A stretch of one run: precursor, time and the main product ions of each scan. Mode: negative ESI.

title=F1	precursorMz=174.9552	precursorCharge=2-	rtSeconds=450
m/e | rel. int.
54.654 | 13
116.927 | 12
118.965 | 209
146.960 | 999
174.955 | 105

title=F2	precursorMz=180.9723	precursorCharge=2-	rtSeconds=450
m/e | rel. int.
57.118 | 21
65.374 | 30
92.919 | 21
92.993 | 324
105.032 | 21
112.984 | 971
136.982 | 999
152.916 | 25
180.973 | 207
183.012 | 24

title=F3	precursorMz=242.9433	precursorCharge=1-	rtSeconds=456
m/e | rel. int.
50.075 | 16
118.965 | 40
130.966 | 17
146.960 | 645
174.955 | 999
211.162 | 17

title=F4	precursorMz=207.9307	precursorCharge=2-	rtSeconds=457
m/e | rel. int.
76.457 | 65
82.344 | 55
87.924 | 830
103.919 | 999
104.927 | 159
105.934 | 133
106.942 | 78
123.945 | 110
145.930 | 72
179.935 | 279

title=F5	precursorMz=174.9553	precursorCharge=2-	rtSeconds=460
m/e | rel. int.
54.652 | 12
116.927 | 15
118.965 | 198
146.960 | 999
174.955 | 110

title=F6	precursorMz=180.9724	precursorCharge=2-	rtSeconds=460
m/e | rel. int.
81.717 | 19
92.993 | 318
104.219 | 17
112.984 | 818
136.983 | 999
158.935 | 17
165.371 | 21
165.432 | 18
178.268 | 20
180.973 | 212

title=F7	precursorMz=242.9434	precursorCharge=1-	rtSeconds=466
m/e | rel. int.
71.899 | 15
118.965 | 58
141.061 | 19
146.960 | 739
174.955 | 999

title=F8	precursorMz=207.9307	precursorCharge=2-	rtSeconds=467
m/e | rel. int.
79.025 | 54
87.924 | 947
88.932 | 67
103.919 | 999
104.927 | 178
105.934 | 162
106.942 | 115
118.942 | 83
123.945 | 106
179.935 | 239

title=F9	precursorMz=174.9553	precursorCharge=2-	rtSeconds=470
m/e | rel. int.
54.656 | 14
116.927 | 14
118.965 | 197
146.960 | 999
174.955 | 100

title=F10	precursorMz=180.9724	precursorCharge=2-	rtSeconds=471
m/e | rel. int.
57.117 | 21
75.123 | 20
88.121 | 23
92.919 | 27
92.993 | 330
112.984 | 999
136.983 | 998
152.916 | 22
159.385 | 21
180.973 | 217

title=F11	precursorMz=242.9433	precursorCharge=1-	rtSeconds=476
m/e | rel. int.
56.466 | 15
118.965 | 58
146.960 | 682
152.366 | 17
174.955 | 999

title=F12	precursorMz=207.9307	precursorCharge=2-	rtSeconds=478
m/e | rel. int.
87.924 | 773
88.932 | 64
103.919 | 999
104.927 | 111
106.943 | 66
118.943 | 60
123.945 | 124
163.984 | 65
179.936 | 205
185.690 | 63

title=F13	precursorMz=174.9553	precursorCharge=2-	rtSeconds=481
m/e | rel. int.
54.654 | 14
116.927 | 15
118.965 | 187
146.960 | 999
174.955 | 100

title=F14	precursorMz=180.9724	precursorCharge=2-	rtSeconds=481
m/e | rel. int.
89.371 | 16
92.993 | 361
112.984 | 976
120.162 | 17
123.291 | 19
130.915 | 19
136.983 | 999
147.310 | 18
152.354 | 22
180.973 | 224

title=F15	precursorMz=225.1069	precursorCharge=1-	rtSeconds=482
m/e | rel. int.
107.037 | 24
137.035 | 577
152.045 | 58
152.057 | 10
153.063 | 12
178.105 | 8
182.101 | 153
207.096 | 20
225.107 | 999

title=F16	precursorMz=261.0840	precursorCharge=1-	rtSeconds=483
m/e | rel. int.
137.035 | 163
152.045 | 13
182.100 | 54
225.107 | 999

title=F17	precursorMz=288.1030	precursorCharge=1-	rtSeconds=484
m/e | rel. int.
61.987 | 999
207.095 | 21
224.099 | 23
235.238 | 22

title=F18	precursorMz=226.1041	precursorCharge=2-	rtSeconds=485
m/e | rel. int.
108.040 | 31
137.035 | 750
138.038 | 999
152.045 | 83
153.049 | 121
153.061 | 28
154.067 | 36
182.101 | 63
183.104 | 370
208.100 | 53

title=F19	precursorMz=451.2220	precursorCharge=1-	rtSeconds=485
m/e | rel. int.
137.034 | 218
221.864 | 96
225.107 | 999
231.043 | 122
361.880 | 120

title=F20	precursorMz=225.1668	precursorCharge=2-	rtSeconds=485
m/e | rel. int.
57.107 | 11
107.036 | 36
137.035 | 999
152.045 | 98
152.057 | 20
153.063 | 25
154.069 | 12
178.024 | 12
182.101 | 248
207.096 | 35

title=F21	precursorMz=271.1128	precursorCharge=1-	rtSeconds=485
m/e | rel. int.
137.035 | 211
225.107 | 999
259.040 | 116

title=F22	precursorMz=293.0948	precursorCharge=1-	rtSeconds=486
m/e | rel. int.
60.034 | 18
68.950 | 17
94.886 | 18
114.912 | 19
119.970 | 18
137.034 | 174
158.091 | 22
182.100 | 50
225.107 | 999

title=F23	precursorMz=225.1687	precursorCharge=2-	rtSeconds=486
m/e | rel. int.
68.499 | 13
107.036 | 53
137.035 | 999
152.045 | 114
152.057 | 25
153.063 | 22
182.101 | 260
196.545 | 16
207.096 | 36
229.426 | 13

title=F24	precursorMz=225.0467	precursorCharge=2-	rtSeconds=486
m/e | rel. int.
107.036 | 47
122.023 | 13
137.035 | 999
152.045 | 120
152.057 | 22
153.063 | 23
178.025 | 11
178.106 | 15
182.101 | 278
207.096 | 41

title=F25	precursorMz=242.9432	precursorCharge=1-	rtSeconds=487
m/e | rel. int.
62.962 | 16
64.968 | 17
118.965 | 41
146.960 | 640
174.955 | 999
197.991 | 16
213.921 | 14

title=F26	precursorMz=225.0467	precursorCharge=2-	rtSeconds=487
m/e | rel. int.
107.037 | 38
137.035 | 999
152.045 | 116
152.057 | 24
153.062 | 20
178.106 | 14
182.101 | 287
207.097 | 34

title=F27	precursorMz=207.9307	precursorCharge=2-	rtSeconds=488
m/e | rel. int.
65.569 | 52
87.924 | 887
103.919 | 999
104.927 | 100
106.943 | 74
123.945 | 102
179.936 | 273

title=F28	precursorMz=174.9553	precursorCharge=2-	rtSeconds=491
m/e | rel. int.
102.970 | 12
116.927 | 15
118.965 | 207
146.960 | 999
174.955 | 93

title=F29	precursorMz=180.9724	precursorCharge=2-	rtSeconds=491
m/e | rel. int.
57.116 | 18
57.119 | 24
62.291 | 19
92.993 | 342
112.984 | 945
127.667 | 20
136.983 | 999
152.917 | 32
164.363 | 23
180.973 | 225

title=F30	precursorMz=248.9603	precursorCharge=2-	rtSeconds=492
m/e | rel. int.
68.456 | 28
88.664 | 23
94.999 | 23
106.760 | 26
112.984 | 999
116.251 | 25
180.910 | 28

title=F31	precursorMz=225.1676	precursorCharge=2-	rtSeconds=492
m/e | rel. int.
106.029 | 31
107.036 | 44
122.023 | 66
137.035 | 999
150.019 | 26
152.045 | 513
178.025 | 36
178.105 | 22
182.101 | 309
207.096 | 47

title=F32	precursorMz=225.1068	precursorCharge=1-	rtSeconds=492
m/e | rel. int.
107.036 | 19
122.023 | 16
137.035 | 364
150.019 | 12
152.045 | 192
152.057 | 28
178.025 | 16
182.101 | 148
207.096 | 21
225.107 | 999

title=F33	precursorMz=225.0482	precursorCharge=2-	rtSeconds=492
m/e | rel. int.
107.036 | 44
122.023 | 70
137.035 | 999
150.019 | 39
152.045 | 522
152.057 | 72
178.025 | 41
178.106 | 34
182.101 | 423
207.096 | 56

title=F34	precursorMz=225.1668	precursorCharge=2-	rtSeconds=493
m/e | rel. int.
106.029 | 30
107.037 | 56
122.024 | 65
137.035 | 999
150.018 | 25
152.045 | 441
152.057 | 73
178.105 | 30
182.101 | 368
207.096 | 53

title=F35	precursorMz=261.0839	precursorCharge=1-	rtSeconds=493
m/e | rel. int.
94.979 | 27
137.034 | 100
152.045 | 77
182.064 | 26
182.100 | 37
208.187 | 23
225.082 | 52
225.107 | 999

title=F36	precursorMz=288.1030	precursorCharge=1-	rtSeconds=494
m/e | rel. int.
58.099 | 17
61.987 | 999
67.179 | 17
74.372 | 15
78.572 | 16
89.335 | 18
91.226 | 16
121.446 | 18
121.681 | 18

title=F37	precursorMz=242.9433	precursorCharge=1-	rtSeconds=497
m/e | rel. int.
53.072 | 14
118.965 | 35
146.960 | 680
147.924 | 15
160.013 | 19
174.955 | 999

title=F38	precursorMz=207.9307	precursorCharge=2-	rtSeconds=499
m/e | rel. int.
87.924 | 768
92.963 | 55
103.919 | 999
104.927 | 130
105.935 | 116
118.943 | 57
123.945 | 138
158.798 | 58
166.061 | 56
179.935 | 158

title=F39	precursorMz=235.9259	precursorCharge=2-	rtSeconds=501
m/e | rel. int.
87.924 | 609
88.932 | 144
102.947 | 343
103.919 | 999
105.935 | 81
106.942 | 120
145.930 | 82
146.938 | 393
164.930 | 120
190.927 | 113

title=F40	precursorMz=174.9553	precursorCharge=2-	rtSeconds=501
m/e | rel. int.
116.928 | 19
118.965 | 201
146.960 | 999
174.955 | 113

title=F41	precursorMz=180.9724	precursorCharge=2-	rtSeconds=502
m/e | rel. int.
65.327 | 21
66.954 | 20
68.812 | 20
69.349 | 20
92.919 | 23
92.993 | 333
112.984 | 914
128.267 | 21
136.983 | 999
180.972 | 239

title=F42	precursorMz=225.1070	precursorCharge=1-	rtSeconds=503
m/e | rel. int.
107.037 | 19
122.023 | 15
137.035 | 473
152.045 | 149
152.057 | 21
153.063 | 12
178.025 | 12
182.101 | 151
207.096 | 26
225.107 | 999

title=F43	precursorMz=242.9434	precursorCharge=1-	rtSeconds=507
m/e | rel. int.
118.965 | 52
146.960 | 645
174.955 | 999
176.935 | 19

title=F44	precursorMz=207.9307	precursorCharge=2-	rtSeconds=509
m/e | rel. int.
69.346 | 63
87.924 | 953
88.932 | 91
103.919 | 999
104.927 | 89
105.935 | 121
117.558 | 65
117.653 | 64
123.945 | 124
179.936 | 253

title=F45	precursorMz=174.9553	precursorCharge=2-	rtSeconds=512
m/e | rel. int.
116.927 | 23
118.965 | 204
146.960 | 999
174.955 | 108

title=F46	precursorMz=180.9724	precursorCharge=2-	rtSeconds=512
m/e | rel. int.
65.374 | 26
69.433 | 21
92.993 | 385
112.984 | 999
136.908 | 25
136.983 | 983
144.329 | 21
160.809 | 23
180.973 | 222

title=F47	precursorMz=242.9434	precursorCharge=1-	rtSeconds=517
m/e | rel. int.
118.965 | 47
146.960 | 676
159.174 | 17
174.955 | 999

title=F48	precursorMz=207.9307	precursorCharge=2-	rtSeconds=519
m/e | rel. int.
57.880 | 63
87.924 | 678
103.919 | 999
104.927 | 111
105.935 | 84
118.943 | 69
123.945 | 116
163.985 | 100
166.062 | 64
179.936 | 236

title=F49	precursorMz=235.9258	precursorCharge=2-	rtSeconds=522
m/e | rel. int.
87.924 | 500
88.932 | 114
102.948 | 335
103.919 | 999
106.942 | 112
123.945 | 67
145.929 | 81
146.938 | 380
164.930 | 110
190.928 | 89

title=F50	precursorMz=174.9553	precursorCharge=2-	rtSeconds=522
m/e | rel. int.
54.653 | 14
116.927 | 17
118.965 | 201
146.960 | 999
174.955 | 109

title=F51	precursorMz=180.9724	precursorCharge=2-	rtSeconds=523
m/e | rel. int.
57.119 | 19
64.931 | 17
79.648 | 18
84.866 | 16
92.993 | 358
112.984 | 854
136.983 | 999
146.770 | 19
170.932 | 19
180.973 | 202

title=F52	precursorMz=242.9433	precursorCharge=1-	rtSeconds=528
m/e | rel. int.
88.112 | 19
118.965 | 43
146.960 | 699
174.955 | 999

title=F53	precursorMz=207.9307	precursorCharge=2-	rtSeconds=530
m/e | rel. int.
87.924 | 811
88.932 | 73
102.283 | 58
103.919 | 999
104.927 | 165
105.935 | 62
106.942 | 70
123.945 | 91
163.985 | 67
179.935 | 204

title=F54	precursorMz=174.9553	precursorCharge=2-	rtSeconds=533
m/e | rel. int.
54.651 | 10
54.654 | 14
116.928 | 20
118.965 | 192
146.960 | 999
174.955 | 104

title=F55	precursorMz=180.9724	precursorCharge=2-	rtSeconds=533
m/e | rel. int.
57.118 | 29
62.536 | 22
65.374 | 41
79.084 | 21
91.045 | 23
92.993 | 382
112.984 | 987
136.983 | 999
180.973 | 239

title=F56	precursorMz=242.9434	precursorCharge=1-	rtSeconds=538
m/e | rel. int.
54.938 | 19
86.891 | 20
118.965 | 46
146.960 | 773
174.955 | 999
230.012 | 20

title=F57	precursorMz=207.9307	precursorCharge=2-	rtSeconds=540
m/e | rel. int.
56.613 | 59
87.924 | 818
88.932 | 69
103.919 | 999
104.927 | 147
105.935 | 74
123.945 | 145
166.062 | 83
172.219 | 66
179.935 | 201

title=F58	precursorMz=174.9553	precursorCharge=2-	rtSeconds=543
m/e | rel. int.
54.652 | 13
116.927 | 21
118.965 | 197
146.960 | 999
174.955 | 108

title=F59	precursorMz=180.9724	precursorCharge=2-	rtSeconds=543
m/e | rel. int.
68.947 | 25
92.919 | 27
92.993 | 348
112.984 | 968
114.549 | 23
115.268 | 23
136.983 | 999
159.496 | 25
175.120 | 24
180.973 | 246

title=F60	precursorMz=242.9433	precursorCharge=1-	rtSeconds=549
m/e | rel. int.
79.011 | 18
98.081 | 17
118.965 | 39
146.960 | 700
174.955 | 999
209.187 | 19

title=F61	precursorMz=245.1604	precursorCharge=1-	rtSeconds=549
m/e | rel. int.
107.037 | 16
137.035 | 437
138.041 | 44
153.052 | 48
201.147 | 15
202.154 | 33
203.130 | 13
245.160 | 999

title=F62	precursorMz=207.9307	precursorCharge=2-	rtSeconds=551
m/e | rel. int.
87.924 | 770
88.932 | 59
101.711 | 54
103.919 | 999
104.926 | 106
105.935 | 66
118.942 | 77
123.945 | 151
163.985 | 53
179.935 | 253

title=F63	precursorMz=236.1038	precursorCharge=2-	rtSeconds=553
m/e | rel. int.
92.246 | 7
107.037 | 19
122.024 | 9
137.035 | 543
152.046 | 72
165.066 | 10
193.098 | 59
218.093 | 19
221.102 | 9
236.104 | 999

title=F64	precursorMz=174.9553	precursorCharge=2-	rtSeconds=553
m/e | rel. int.
102.970 | 12
116.927 | 22
118.965 | 206
146.960 | 999
174.955 | 101

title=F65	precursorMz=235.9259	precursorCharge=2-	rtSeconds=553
m/e | rel. int.
87.924 | 145
88.932 | 64
102.948 | 80
103.919 | 270
137.035 | 999
145.929 | 34
146.937 | 109
152.045 | 109
164.930 | 32
193.098 | 119

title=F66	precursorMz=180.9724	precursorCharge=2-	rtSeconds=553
m/e | rel. int.
50.964 | 20
57.117 | 27
57.120 | 22
61.887 | 23
75.058 | 22
92.993 | 368
112.984 | 865
136.982 | 999
180.973 | 238
197.963 | 24

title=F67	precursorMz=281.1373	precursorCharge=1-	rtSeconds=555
m/e | rel. int.
137.035 | 84
138.042 | 12
153.052 | 42
154.070 | 11
202.154 | 12
245.160 | 999

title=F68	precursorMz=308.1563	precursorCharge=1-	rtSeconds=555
m/e | rel. int.
61.987 | 999
202.445 | 14
203.742 | 15

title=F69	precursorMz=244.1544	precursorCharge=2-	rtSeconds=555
m/e | rel. int.
107.036 | 12
122.024 | 18
137.035 | 265
138.041 | 25
153.052 | 113
154.070 | 17
178.025 | 15
200.142 | 18
201.148 | 36
244.154 | 999

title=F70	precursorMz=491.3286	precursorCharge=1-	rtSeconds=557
m/e | rel. int.
57.086 | 34
100.882 | 36
137.034 | 145
152.811 | 37
153.052 | 54
245.160 | 999
293.689 | 35

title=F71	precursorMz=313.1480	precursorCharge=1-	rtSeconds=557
m/e | rel. int.
137.034 | 96
153.051 | 57
183.011 | 37
202.154 | 22
205.186 | 20
207.176 | 31
208.920 | 19
245.160 | 999
295.153 | 28
313.146 | 289

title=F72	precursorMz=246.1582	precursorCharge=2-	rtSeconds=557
m/e | rel. int.
123.027 | 74
137.035 | 875
138.038 | 999
139.044 | 88
153.052 | 365
154.056 | 427
155.073 | 88
202.152 | 150
203.158 | 194
228.153 | 74

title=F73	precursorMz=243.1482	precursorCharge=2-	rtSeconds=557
m/e | rel. int.
107.037 | 14
122.023 | 23
137.035 | 283
138.040 | 28
153.052 | 112
154.069 | 19
178.025 | 15
199.135 | 18
200.142 | 35
243.148 | 999

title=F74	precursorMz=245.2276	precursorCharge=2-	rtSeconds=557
m/e | rel. int.
107.036 | 49
122.024 | 66
137.035 | 999
138.041 | 115
153.052 | 416
154.070 | 84
155.075 | 39
178.025 | 39
201.148 | 72
202.154 | 160

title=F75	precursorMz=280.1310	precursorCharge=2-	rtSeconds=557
m/e | rel. int.
70.606 | 21
74.370 | 18
92.972 | 20
126.686 | 19
137.034 | 86
153.052 | 37
176.600 | 19
201.146 | 30
244.154 | 999

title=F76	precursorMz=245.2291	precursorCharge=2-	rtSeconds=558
m/e | rel. int.
107.037 | 41
122.024 | 80
137.035 | 999
138.041 | 99
150.019 | 41
153.052 | 466
154.069 | 59
178.024 | 40
201.147 | 76
202.154 | 185

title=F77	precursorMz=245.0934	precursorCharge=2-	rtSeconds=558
m/e | rel. int.
107.036 | 55
122.024 | 66
137.035 | 999
138.041 | 85
150.019 | 42
153.052 | 452
154.069 | 76
178.025 | 50
201.148 | 65
202.154 | 151

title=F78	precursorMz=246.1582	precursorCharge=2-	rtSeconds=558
m/e | rel. int.
122.023 | 73
123.027 | 59
137.035 | 929
138.038 | 999
139.044 | 114
153.052 | 425
154.056 | 419
155.073 | 94
202.151 | 170
203.157 | 230

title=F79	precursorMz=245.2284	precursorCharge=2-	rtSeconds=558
m/e | rel. int.
107.036 | 34
122.024 | 60
137.035 | 999
138.041 | 99
150.018 | 33
153.052 | 428
154.069 | 72
178.025 | 37
201.148 | 72
202.155 | 161

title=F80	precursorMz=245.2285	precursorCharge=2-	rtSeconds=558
m/e | rel. int.
107.036 | 40
122.024 | 56
137.035 | 999
138.041 | 110
150.019 | 51
153.052 | 454
154.069 | 70
178.025 | 43
201.148 | 57
202.154 | 121

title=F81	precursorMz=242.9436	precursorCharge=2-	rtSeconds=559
m/e | rel. int.
118.965 | 62
122.024 | 82
137.035 | 999
138.040 | 91
146.960 | 706
153.052 | 416
174.955 | 948
178.025 | 52
199.135 | 75
200.142 | 147

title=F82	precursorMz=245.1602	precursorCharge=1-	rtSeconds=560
m/e | rel. int.
107.036 | 12
122.023 | 22
137.035 | 243
138.040 | 24
150.019 | 10
153.052 | 112
154.069 | 24
201.148 | 19
202.155 | 44
245.160 | 999

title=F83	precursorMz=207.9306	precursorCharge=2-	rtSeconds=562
m/e | rel. int.
80.889 | 76
81.618 | 59
87.924 | 730
103.919 | 999
104.927 | 113
105.935 | 115
115.171 | 59
123.945 | 108
179.935 | 202
216.976 | 58

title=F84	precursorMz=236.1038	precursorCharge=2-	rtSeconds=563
m/e | rel. int.
107.037 | 18
137.035 | 311
150.017 | 17
151.050 | 33
152.045 | 177
178.024 | 12
188.944 | 12
193.098 | 52
218.093 | 16
236.104 | 999

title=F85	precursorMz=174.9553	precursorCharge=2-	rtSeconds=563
m/e | rel. int.
116.927 | 27
118.965 | 204
146.960 | 999
174.955 | 106

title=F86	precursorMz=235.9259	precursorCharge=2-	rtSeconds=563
m/e | rel. int.
87.924 | 586
88.932 | 179
102.947 | 323
103.919 | 999
106.942 | 158
137.034 | 638
146.938 | 354
152.045 | 360
164.930 | 143
193.098 | 125

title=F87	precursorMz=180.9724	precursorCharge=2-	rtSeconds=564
m/e | rel. int.
73.017 | 19
76.869 | 23
92.993 | 308
104.231 | 21
112.984 | 906
136.983 | 999
180.973 | 194

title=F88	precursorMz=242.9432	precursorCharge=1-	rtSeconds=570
m/e | rel. int.
68.019 | 22
118.965 | 65
135.030 | 20
146.960 | 735
147.171 | 21
174.955 | 999
181.107 | 21
204.829 | 23

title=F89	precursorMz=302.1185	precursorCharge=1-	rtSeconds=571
m/e | rel. int.
61.987 | 999
223.270 | 16
238.976 | 14
295.032 | 19

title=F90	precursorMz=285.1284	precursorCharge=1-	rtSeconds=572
m/e | rel. int.
169.855 | 135
225.285 | 132
239.122 | 999
250.276 | 137

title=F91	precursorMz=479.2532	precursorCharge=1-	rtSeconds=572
m/e | rel. int.
135.931 | 41
137.013 | 40
137.035 | 88
150.938 | 37
152.045 | 56
196.117 | 46
239.096 | 67
239.122 | 999

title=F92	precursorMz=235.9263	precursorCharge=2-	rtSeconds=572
m/e | rel. int.
87.924 | 589
88.932 | 136
102.948 | 342
103.919 | 999
106.942 | 106
137.035 | 670
146.938 | 464
152.046 | 381
164.929 | 101
193.098 | 236

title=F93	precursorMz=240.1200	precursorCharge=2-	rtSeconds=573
m/e | rel. int.
71.068 | 70
122.024 | 66
123.027 | 99
137.035 | 941
138.038 | 999
152.045 | 530
153.049 | 696
196.115 | 99
197.120 | 696
222.116 | 146

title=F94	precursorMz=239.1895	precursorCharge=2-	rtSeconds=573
m/e | rel. int.
71.068 | 55
106.029 | 42
122.024 | 69
137.035 | 999
151.050 | 94
152.046 | 623
164.058 | 38
178.025 | 45
196.116 | 394
221.112 | 59

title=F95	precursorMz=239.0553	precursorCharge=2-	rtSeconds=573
m/e | rel. int.
71.068 | 44
107.037 | 49
122.024 | 57
137.035 | 999
150.019 | 43
151.050 | 87
152.046 | 608
178.025 | 42
196.117 | 401
221.112 | 52

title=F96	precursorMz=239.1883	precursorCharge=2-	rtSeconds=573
m/e | rel. int.
71.068 | 38
107.036 | 62
122.024 | 70
137.035 | 999
151.050 | 98
152.046 | 611
164.058 | 35
178.025 | 33
196.117 | 327
221.112 | 53

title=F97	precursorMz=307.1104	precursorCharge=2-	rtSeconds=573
m/e | rel. int.
50.697 | 17
60.051 | 20
65.452 | 20
75.300 | 17
100.170 | 22
132.922 | 22
137.035 | 165
152.046 | 82
196.116 | 64
239.123 | 999

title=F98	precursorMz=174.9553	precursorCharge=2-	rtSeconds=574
m/e | rel. int.
102.970 | 13
116.927 | 18
118.965 | 209
146.960 | 999
174.955 | 90

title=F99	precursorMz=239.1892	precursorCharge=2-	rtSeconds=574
m/e | rel. int.
71.068 | 35
107.036 | 37
122.024 | 57
137.035 | 999
150.019 | 37
151.050 | 81
152.046 | 586
192.122 | 41
196.117 | 369
221.112 | 51

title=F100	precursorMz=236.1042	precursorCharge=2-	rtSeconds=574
m/e | rel. int.
107.036 | 17
122.023 | 26
137.035 | 401
150.019 | 17
151.051 | 39
152.046 | 220
178.025 | 17
193.098 | 111
218.093 | 17
236.104 | 999

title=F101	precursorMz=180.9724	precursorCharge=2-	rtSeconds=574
m/e | rel. int.
83.024 | 19
84.870 | 19
92.993 | 376
111.550 | 23
112.984 | 928
132.504 | 20
136.983 | 999
152.918 | 20
180.973 | 264

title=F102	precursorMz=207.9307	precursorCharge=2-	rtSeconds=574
m/e | rel. int.
53.961 | 74
84.700 | 75
87.924 | 955
103.919 | 999
104.927 | 130
105.935 | 106
110.910 | 82
123.945 | 133
155.258 | 80
179.935 | 247

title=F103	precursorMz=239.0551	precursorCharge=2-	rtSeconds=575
m/e | rel. int.
71.068 | 42
107.036 | 39
122.024 | 81
137.035 | 999
150.019 | 39
151.050 | 79
152.046 | 617
164.057 | 31
196.117 | 342
221.112 | 48

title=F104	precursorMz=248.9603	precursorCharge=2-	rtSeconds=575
m/e | rel. int.
56.088 | 23
59.792 | 23
87.957 | 22
112.985 | 999
118.593 | 23
143.193 | 26
156.763 | 26
219.412 | 27
260.894 | 24

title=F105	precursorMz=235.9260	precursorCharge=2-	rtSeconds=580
m/e | rel. int.
87.924 | 527
88.932 | 149
90.947 | 69
102.948 | 280
103.919 | 999
106.943 | 116
145.930 | 101
146.938 | 332
164.931 | 152
190.927 | 91

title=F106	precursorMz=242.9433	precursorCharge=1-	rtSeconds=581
m/e | rel. int.
51.855 | 18
60.758 | 17
71.520 | 16
118.965 | 37
146.960 | 683
151.647 | 21
174.955 | 999

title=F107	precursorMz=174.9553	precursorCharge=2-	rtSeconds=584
m/e | rel. int.
54.652 | 16
116.927 | 24
118.965 | 180
146.960 | 999
174.955 | 113

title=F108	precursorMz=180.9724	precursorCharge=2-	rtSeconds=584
m/e | rel. int.
59.000 | 24
92.919 | 37
92.993 | 380
112.984 | 974
124.015 | 63
136.982 | 999
139.686 | 24
152.916 | 27
180.973 | 211
183.805 | 26

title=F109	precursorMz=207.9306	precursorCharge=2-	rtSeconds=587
m/e | rel. int.
87.924 | 833
103.919 | 999
104.927 | 149
105.935 | 81
106.943 | 80
123.945 | 131
136.659 | 62
166.062 | 89
176.114 | 73
179.935 | 159

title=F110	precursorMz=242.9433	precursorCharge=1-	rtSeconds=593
m/e | rel. int.
64.043 | 19
67.019 | 18
102.045 | 16
116.928 | 24
118.966 | 30
146.960 | 614
174.955 | 999
220.840 | 21

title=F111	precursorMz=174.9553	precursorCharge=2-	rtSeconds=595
m/e | rel. int.
116.927 | 28
118.965 | 207
146.960 | 999
174.956 | 101

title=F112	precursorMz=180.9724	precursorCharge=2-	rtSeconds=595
m/e | rel. int.
67.837 | 28
92.992 | 328
112.158 | 23
112.984 | 863
136.983 | 999
180.973 | 216

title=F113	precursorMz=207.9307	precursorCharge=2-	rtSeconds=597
m/e | rel. int.
87.924 | 719
88.932 | 72
103.919 | 999
104.927 | 123
105.935 | 87
106.943 | 79
118.943 | 106
123.945 | 112
166.062 | 90
179.935 | 253

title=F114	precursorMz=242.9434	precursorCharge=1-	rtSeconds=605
m/e | rel. int.
118.965 | 51
146.960 | 717
174.955 | 999
221.981 | 20

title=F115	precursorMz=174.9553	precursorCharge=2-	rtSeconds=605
m/e | rel. int.
54.651 | 15
116.927 | 26
118.965 | 204
146.960 | 999
174.955 | 109

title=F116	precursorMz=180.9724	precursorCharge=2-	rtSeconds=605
m/e | rel. int.
57.118 | 31
65.374 | 31
83.440 | 26
92.919 | 37
92.993 | 355
102.349 | 25
112.984 | 982
117.314 | 29
136.983 | 999
180.973 | 244

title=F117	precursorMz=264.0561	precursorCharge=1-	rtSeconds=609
m/e | rel. int.
57.974 | 743
118.028 | 10
133.884 | 18
133.895 | 8
176.033 | 122
204.164 | 8
205.072 | 49
264.056 | 999

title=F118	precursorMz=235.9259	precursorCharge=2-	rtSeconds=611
m/e | rel. int.
87.924 | 579
88.932 | 138
102.948 | 326
103.919 | 999
105.934 | 77
106.942 | 95
123.945 | 65
146.937 | 389
164.930 | 138
190.927 | 106

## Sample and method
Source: Homo sapiens
Acquired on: Thermo Q Exactive HF hybrid Orbitrap
Run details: method: reversed phase C18, negative mode, targeted PRM, derivatized SCFA; time: mid-childhood; clinical group: no peanut allergy; material: stool; treatment: control_mid-childhood; chromatography: Reversed phase; Acquity BEH C18 (150 x 2mm, 1.7um)
Data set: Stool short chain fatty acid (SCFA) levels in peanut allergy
